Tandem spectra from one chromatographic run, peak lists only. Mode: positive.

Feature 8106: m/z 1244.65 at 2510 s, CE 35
1040.12 122
1058.77 726
1085.09 132
1088.32 168
1091.28 290
1092.22 745
1095.46 999
1114.87 230
1115.62 219
1120.08 143
1127.97 138
1128.69 131
1144.79 154
1193.41 359
1194.53 133
1215.43 293
1217.05 151
1218.95 205

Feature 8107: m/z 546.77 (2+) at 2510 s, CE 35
188.07 47
205.07 98
415.26 586
416.34 124
529.25 68
538.02 66
660.44 50
678.38 999
679.40 273
748.30 41
876.49 73
877.58 51
888.48 550
889.61 225

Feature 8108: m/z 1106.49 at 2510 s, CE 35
838.85 83
941.44 78
1009.79 121
1011.09 95
1035.96 125
1054.36 230
1055.26 78
1058.45 347
1059.12 130
1068.37 162
1083.68 132
1085.81 107
1088.30 255
1089.14 303
1091.45 597
1092.25 999
1093.04 265
1095.27 69

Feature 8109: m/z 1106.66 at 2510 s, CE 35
872.54 55
910.89 91
913.12 54
941.66 59
977.31 143
1009.95 110
1013.28 53
1026.67 62
1040.20 85
1054.12 55
1058.87 503
1075.14 98
1085.35 75
1086.44 57
1088.75 166
1091.19 243
1092.34 999
1093.56 76

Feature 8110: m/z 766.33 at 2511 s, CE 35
650.49 949
676.14 798
749.62 999
750.29 422

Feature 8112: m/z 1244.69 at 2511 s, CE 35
1020.41 91
1026.63 116
1054.13 90
1058.59 218
1059.33 99
1085.25 96
1088.34 102
1091.12 282
1092.43 593
1095.67 999
1114.70 85
1115.41 93
1123.73 78
1192.92 84
1193.82 137
1207.97 131
1217.12 265
1217.97 79

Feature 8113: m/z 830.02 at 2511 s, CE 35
474.14 357
695.53 613
710.58 334
781.26 641
796.24 999
801.53 358
812.30 522

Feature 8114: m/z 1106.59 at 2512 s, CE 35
805.83 67
839.00 55
910.64 65
939.08 69
969.49 129
970.23 67
971.98 101
998.60 59
1010.59 86
1026.65 157
1054.50 83
1058.73 366
1084.01 71
1085.30 57
1088.40 228
1091.19 427
1092.29 999
1093.50 72

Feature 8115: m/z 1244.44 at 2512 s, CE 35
1020.26 156
1054.35 221
1058.61 332
1087.91 131
1091.40 564
1092.24 444
1093.30 180
1095.49 999
1111.04 213
1112.62 199
1123.78 141
1128.06 180
1188.55 249
1192.93 215
1208.05 152
1216.90 249
1218.95 129
1221.73 125

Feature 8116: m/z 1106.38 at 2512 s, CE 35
724.45 279
848.40 170
976.94 229
1038.13 476
1043.64 252
1048.41 146
1054.05 160
1058.54 450
1063.07 187
1068.61 421
1069.94 167
1080.91 293
1086.29 270
1087.13 500
1088.55 268
1091.88 999
1092.64 422
1094.04 175

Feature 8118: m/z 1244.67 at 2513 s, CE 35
1045.16 165
1058.81 559
1059.96 139
1091.12 333
1092.01 649
1092.71 386
1095.06 176
1095.71 999
1114.77 410
1119.52 192
1124.02 165
1127.87 143
1193.29 312
1194.05 201
1207.63 170
1208.58 201
1217.29 164
1219.15 154

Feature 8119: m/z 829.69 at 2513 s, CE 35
731.47 999
747.15 587
781.25 572
794.25 972

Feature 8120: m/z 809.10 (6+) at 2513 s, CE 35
740.28 63
754.49 41
757.63 307
771.07 81
773.97 782
789.68 134
790.53 335
793.29 999
794.67 72
844.39 54
898.88 41
908.60 174
909.22 225
924.94 61
928.47 721
1948.48 69

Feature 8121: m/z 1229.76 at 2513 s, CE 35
1016.57 215
1020.54 262
1026.79 241
1051.52 197
1054.48 206
1058.82 857
1068.65 966
1090.93 240
1091.60 608
1095.11 531
1095.94 999
1114.93 270
1119.69 264
1148.46 642
1168.93 278
1188.53 220
1193.39 271
1194.36 195

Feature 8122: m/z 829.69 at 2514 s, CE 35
579.07 999
678.22 654
723.48 644
762.98 889
785.50 600
789.23 622
819.49 635

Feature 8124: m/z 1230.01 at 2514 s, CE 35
1016.74 242
1058.70 284
1059.76 102
1068.71 652
1069.48 81
1084.58 85
1085.36 128
1091.30 419
1095.71 999
1097.29 85
1120.79 136
1127.95 76
1148.26 217
1148.97 197
1191.94 173
1193.34 129
1194.12 98
1204.66 134

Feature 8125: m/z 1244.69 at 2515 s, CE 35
1040.13 163
1054.44 120
1058.54 522
1086.76 129
1087.92 195
1088.79 117
1091.11 133
1092.22 654
1095.14 253
1095.96 999
1114.15 111
1114.90 152
1128.03 217
1193.21 108
1193.88 116
1207.92 213
1215.57 152
1217.23 321

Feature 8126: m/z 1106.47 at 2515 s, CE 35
728.82 149
788.87 157
798.49 149
843.44 254
940.24 241
964.94 167
976.89 159
1007.90 272
1009.95 373
1022.24 325
1026.75 260
1042.69 217
1058.98 900
1089.21 412
1089.96 192
1091.61 999
1092.51 981
1094.69 531

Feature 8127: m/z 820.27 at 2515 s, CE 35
583.06 999
583.68 493
616.91 517
620.68 572
621.50 450
640.99 428
647.49 941
650.48 408
749.00 674
787.72 310

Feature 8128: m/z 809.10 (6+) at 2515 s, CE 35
757.66 321
771.01 65
773.91 720
790.07 280
790.74 214
792.76 186
793.36 999
844.02 67
905.46 51
908.82 240
924.88 82
927.98 88
928.64 568
1933.20 62
1938.33 95
1956.92 81
1966.82 166
1992.06 119

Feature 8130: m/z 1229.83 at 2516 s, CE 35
1016.80 202
1020.62 187
1058.65 442
1059.40 233
1068.38 492
1069.01 529
1091.15 414
1095.64 999
1120.81 144
1122.32 154
1123.70 163
1128.29 221
1146.70 160
1148.49 295
1193.53 183
1203.82 154
1204.68 162
1214.93 246

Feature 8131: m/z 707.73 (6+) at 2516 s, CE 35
431.83 237
506.97 183
550.12 366
582.94 501
620.72 360
647.05 532
647.76 602
733.77 233
738.18 999
794.83 470
832.37 523
833.07 270
865.89 212
873.93 170
908.74 286
983.63 293
1965.28 306
1997.23 210

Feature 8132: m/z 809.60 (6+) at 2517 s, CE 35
740.06 54
757.66 366
771.02 59
773.91 597
787.39 43
790.30 273
791.05 96
793.24 999
794.28 60
844.13 45
908.93 378
924.78 91
928.50 761
1962.37 55
1987.35 104
1997.50 40

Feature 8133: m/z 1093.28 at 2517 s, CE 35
415.26 82
616.43 61
642.44 121
660.31 289
672.48 155
678.43 999
679.44 165
712.16 66
870.51 214
876.44 136
888.49 412
889.60 142
1058.72 103
1067.07 78
1068.36 87
1069.27 148
1074.50 153
1075.50 375

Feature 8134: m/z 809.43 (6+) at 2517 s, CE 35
754.75 49
757.61 329
773.88 571
790.19 260
790.91 156
793.21 999
794.11 85
844.02 44
892.85 43
908.93 327
924.58 50
928.44 664
938.50 47
1876.68 66

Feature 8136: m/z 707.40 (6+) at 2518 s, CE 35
431.89 275
506.99 240
550.06 395
583.04 588
620.82 345
646.99 673
647.69 464
658.80 151
733.68 123
738.17 999
794.78 340
832.49 590
865.42 203
908.58 238
983.85 419
1022.20 120
1986.68 159
1998.87 127

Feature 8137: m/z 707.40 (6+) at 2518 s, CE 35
431.99 296
507.00 294
550.03 365
583.03 510
620.70 454
647.23 944
648.16 151
733.75 156
737.72 183
738.32 999
794.90 444
832.37 398
833.05 288
865.79 202
908.65 243
984.09 318
1933.37 149
1955.08 151

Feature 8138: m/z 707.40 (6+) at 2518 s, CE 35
431.81 216
506.88 179
549.88 302
583.06 674
589.40 83
620.77 277
647.22 829
733.70 168
738.12 999
794.70 301
824.49 110
832.55 567
865.54 283
908.36 229
909.02 86
983.50 286
984.12 144
1960.32 199

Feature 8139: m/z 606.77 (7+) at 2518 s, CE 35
412.82 150
426.00 174
437.41 172
465.73 123
506.93 206
550.03 999
582.94 715
620.73 105
713.68 170
756.68 105
794.84 697
827.06 194
832.55 999
1960.07 141
1968.77 125
1973.70 133
1990.29 160
1995.07 232

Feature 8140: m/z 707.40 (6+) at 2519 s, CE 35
431.84 192
506.91 250
549.92 323
583.29 746
620.87 354
647.28 999
648.15 162
733.82 243
737.98 793
738.60 351
794.51 193
795.18 304
832.46 692
833.30 142
865.47 227
908.49 258
983.74 318
1917.19 196

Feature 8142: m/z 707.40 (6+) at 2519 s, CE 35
431.86 118
506.96 142
550.09 229
582.99 546
620.59 280
647.25 898
738.06 999
794.74 380
795.52 135
832.37 368
833.11 160
865.45 196
908.65 235
983.50 198
1907.95 120
1937.23 156
1952.39 192
1984.30 202

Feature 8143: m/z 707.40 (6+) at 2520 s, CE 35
431.90 234
507.05 200
550.10 308
582.98 640
620.62 217
647.22 824
738.10 999
795.05 510
832.43 579
865.54 189
908.58 302
983.80 292
1918.58 172
1955.73 255
1962.75 198
1982.00 157
1991.00 205
1998.08 241

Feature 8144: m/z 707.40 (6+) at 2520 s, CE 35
431.91 183
550.02 289
582.98 582
620.81 289
647.21 892
738.08 999
794.86 402
832.58 536
908.52 293
983.57 301
1904.77 266
1929.51 250
1958.02 170
1965.28 361
1980.98 184
1987.53 199
1991.65 168
1997.23 228

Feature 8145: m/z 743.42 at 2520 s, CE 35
431.96 192
506.89 118
549.94 267
574.14 163
583.08 999
620.70 624
621.40 86
647.01 698
647.68 439
650.99 114
659.23 144
695.98 347
696.76 237
701.66 116
702.56 87
712.23 173
731.44 110
732.05 95

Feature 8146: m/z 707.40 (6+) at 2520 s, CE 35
431.98 555
550.13 443
583.21 858
620.75 626
647.28 999
733.77 318
738.14 925
794.52 301
795.19 284
832.50 921
908.75 447
1951.78 337
1956.34 329
1978.38 558
1979.70 400
1985.68 290
1987.48 750
1991.83 284

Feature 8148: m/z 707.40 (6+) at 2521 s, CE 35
431.81 155
506.88 144
550.03 288
582.78 182
583.41 367
620.77 332
647.23 889
648.15 151
738.10 999
794.81 528
832.51 495
833.31 151
865.57 203
908.94 218
983.94 334
1978.73 397
1979.68 328
1999.66 405

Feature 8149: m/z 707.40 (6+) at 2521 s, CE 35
431.85 256
506.90 184
549.98 277
583.14 638
620.61 196
647.23 783
648.18 137
738.01 999
794.86 383
832.54 579
865.79 191
908.73 304
983.48 212
1966.48 272
1983.09 177
1986.79 221
1989.29 306
1992.58 232

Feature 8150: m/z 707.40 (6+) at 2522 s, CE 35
431.85 199
507.01 167
550.15 386
583.10 688
620.95 391
647.20 999
733.78 219
737.92 629
738.59 525
794.47 196
795.08 356
832.56 520
865.34 155
908.64 285
983.78 392
1940.18 188
1990.82 284
1999.32 169

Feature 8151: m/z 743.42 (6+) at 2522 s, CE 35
550.14 410
583.09 999
620.76 523
647.21 908
650.87 249
695.96 301
696.69 185
731.84 184
781.20 289
781.96 334
787.43 192
791.46 839
835.27 190
866.00 520
866.95 178
903.88 588
916.30 357
1967.05 337

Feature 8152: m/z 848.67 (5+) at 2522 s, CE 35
589.59 146
650.78 191
867.33 147
916.35 347
933.57 207
965.01 107
965.76 401
998.54 560
1016.17 115
1021.60 216
1022.37 999
1103.43 269
1104.10 150
1177.69 183
1178.75 124
1988.22 158
1998.72 201
1999.68 426

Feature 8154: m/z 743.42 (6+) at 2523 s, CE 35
549.84 384
583.09 999
620.83 888
646.96 714
647.64 398
650.76 321
696.08 469
781.22 415
791.27 768
865.78 899
866.85 414
903.68 742
916.33 623
1924.42 862
1964.70 808
1976.38 347
1982.93 516
1994.39 322

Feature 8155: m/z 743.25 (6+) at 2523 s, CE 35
550.11 590
583.01 999
620.73 616
647.00 795
647.76 457
696.04 395
781.17 466
782.09 330
787.00 314
791.48 905
866.06 716
903.48 684
1874.33 391
1941.65 477
1982.50 416
1986.48 523
1990.09 329
1997.62 774

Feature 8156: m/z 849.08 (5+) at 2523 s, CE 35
647.22 81
650.72 135
867.15 93
916.33 271
933.55 170
934.58 77
965.43 356
983.70 128
998.29 323
999.07 148
1022.16 999
1103.45 242
1104.23 83
1177.69 129
1178.83 137
1979.03 94
1984.66 73
1996.95 170

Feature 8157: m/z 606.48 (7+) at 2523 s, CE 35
412.73 119
425.97 135
437.52 125
506.91 161
549.99 999
577.00 87
583.08 708
674.62 88
713.85 104
756.81 113
794.88 745
826.42 90
827.02 196
832.58 892
1965.87 90
1972.08 171
1975.98 121
1993.69 214

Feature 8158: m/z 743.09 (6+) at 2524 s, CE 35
550.11 521
582.98 818
620.62 523
647.01 867
647.65 497
696.14 577
731.63 334
781.84 409
787.18 331
791.33 858
824.37 298
865.84 846
903.59 999
916.22 328
965.36 310
979.68 330
1054.74 291
1966.30 576

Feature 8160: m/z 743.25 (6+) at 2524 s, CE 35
549.91 344
583.09 677
620.94 619
647.22 999
650.70 401
696.13 550
782.03 398
791.37 978
865.90 646
903.66 580
916.25 332
965.39 371
1782.62 325
1940.37 363
1974.82 545
1979.09 972
1994.09 378
1999.50 483

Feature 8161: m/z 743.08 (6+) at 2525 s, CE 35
506.97 286
550.06 421
583.06 999
620.69 835
647.20 896
696.10 401
781.20 350
787.15 311
791.38 883
865.94 819
903.51 758
904.20 233
916.51 404
965.28 330
1949.16 369
1960.58 782
1976.30 262
1990.15 301

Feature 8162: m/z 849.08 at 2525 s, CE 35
467.60 453
583.17 221
589.54 571
620.80 199
625.18 204
646.28 128
647.16 549
650.65 999
658.58 342
687.56 255
701.77 170
707.55 161
713.58 133
717.48 168
749.14 128
777.48 310
815.19 191
824.32 127

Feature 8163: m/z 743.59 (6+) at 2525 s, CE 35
550.07 357
583.05 760
620.71 525
647.13 692
650.79 294
696.14 409
701.97 257
787.30 266
791.46 871
865.98 703
867.04 246
903.66 593
1881.56 673
1945.41 337
1959.41 260
1972.68 555
1997.07 257
1998.79 999

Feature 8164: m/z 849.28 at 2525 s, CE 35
467.52 552
549.93 201
583.03 428
589.61 999
608.64 234
620.73 511
625.59 285
646.46 324
647.28 706
650.77 970
658.72 379
687.57 231
701.86 498
707.41 211
724.20 303
739.68 227
777.40 364
824.48 279

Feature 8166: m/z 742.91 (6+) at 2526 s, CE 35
550.00 279
583.01 999
620.78 671
647.17 840
695.99 313
781.85 324
791.39 844
865.73 467
866.45 328
903.58 853
916.28 361
1958.53 289
1961.88 987
1965.46 837
1979.08 584
1981.10 659
1981.86 279
1999.27 417

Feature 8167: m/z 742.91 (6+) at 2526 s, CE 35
583.04 983
620.58 513
647.17 999
696.08 582
781.60 431
787.00 339
791.36 830
865.87 775
903.60 991
916.28 479
965.25 391
1852.71 602
1881.49 760
1934.78 364
1937.48 772
1973.75 380
1987.08 371
1997.50 343

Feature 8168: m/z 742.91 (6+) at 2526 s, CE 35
549.89 319
582.80 411
583.44 476
620.83 619
647.19 677
696.34 388
791.26 752
865.91 649
903.31 314
904.00 554
916.19 261
1022.17 271
1934.06 263
1959.43 424
1987.53 564
1994.46 242
1998.22 999
1999.16 537

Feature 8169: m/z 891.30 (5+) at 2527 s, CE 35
647.15 280
865.58 144
916.32 139
965.16 176
965.87 106
998.31 413
1016.14 114
1022.16 999
1023.09 112
1054.51 278
1055.47 163
1056.48 144
1081.48 115
1103.59 602
1178.55 108
1179.42 140
1919.22 184
1980.01 147

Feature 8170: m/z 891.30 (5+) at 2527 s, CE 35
647.34 329
865.30 147
965.50 279
998.33 364
999.33 168
1016.12 145
1022.06 999
1022.84 206
1054.44 212
1056.59 327
1103.50 439
1104.19 285
1178.88 216
1904.04 152
1936.09 187
1954.85 313
1989.71 717
1994.48 161

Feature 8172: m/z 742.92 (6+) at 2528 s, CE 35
549.98 340
583.12 999
620.76 935
647.31 816
650.74 382
696.08 497
787.11 277
791.39 859
865.63 504
866.24 352
903.69 759
916.28 359
1930.12 328
1946.85 306
1961.78 383
1967.69 619
1990.22 274
1993.67 381

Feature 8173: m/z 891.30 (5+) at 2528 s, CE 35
647.02 225
861.87 166
865.33 134
965.55 230
998.42 411
1016.55 171
1021.68 271
1022.33 999
1054.35 139
1055.00 225
1056.55 184
1057.21 143
1103.20 381
1103.90 386
1942.45 290
1969.19 352
1987.56 332
1989.89 443

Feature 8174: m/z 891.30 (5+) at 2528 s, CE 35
647.20 377
965.36 264
998.43 679
1015.87 175
1016.76 206
1022.03 999
1022.78 417
1054.60 332
1056.63 219
1103.63 785
1860.17 366
1932.07 291
1962.89 280
1974.59 314
1979.79 467
1990.22 183
1992.08 274
1993.58 276

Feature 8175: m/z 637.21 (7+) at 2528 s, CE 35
464.53 248
550.07 593
574.11 190
583.07 551
599.45 420
613.61 647
650.67 239
687.46 222
696.14 999
724.27 244
731.68 216
744.81 160
748.84 276
866.00 482
903.81 227
916.23 241
965.41 208
1983.66 298

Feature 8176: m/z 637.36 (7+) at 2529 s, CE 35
464.61 233
549.99 454
573.93 216
583.25 643
599.40 440
613.62 573
620.79 234
650.74 229
696.17 999
724.18 273
731.69 188
748.89 267
766.76 162
865.72 273
866.54 169
903.74 235
916.31 285
1982.92 172

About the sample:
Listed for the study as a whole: food metagenome, blank sample
Acquired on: LTQ-FT (Thermo Fisher Scientific)
This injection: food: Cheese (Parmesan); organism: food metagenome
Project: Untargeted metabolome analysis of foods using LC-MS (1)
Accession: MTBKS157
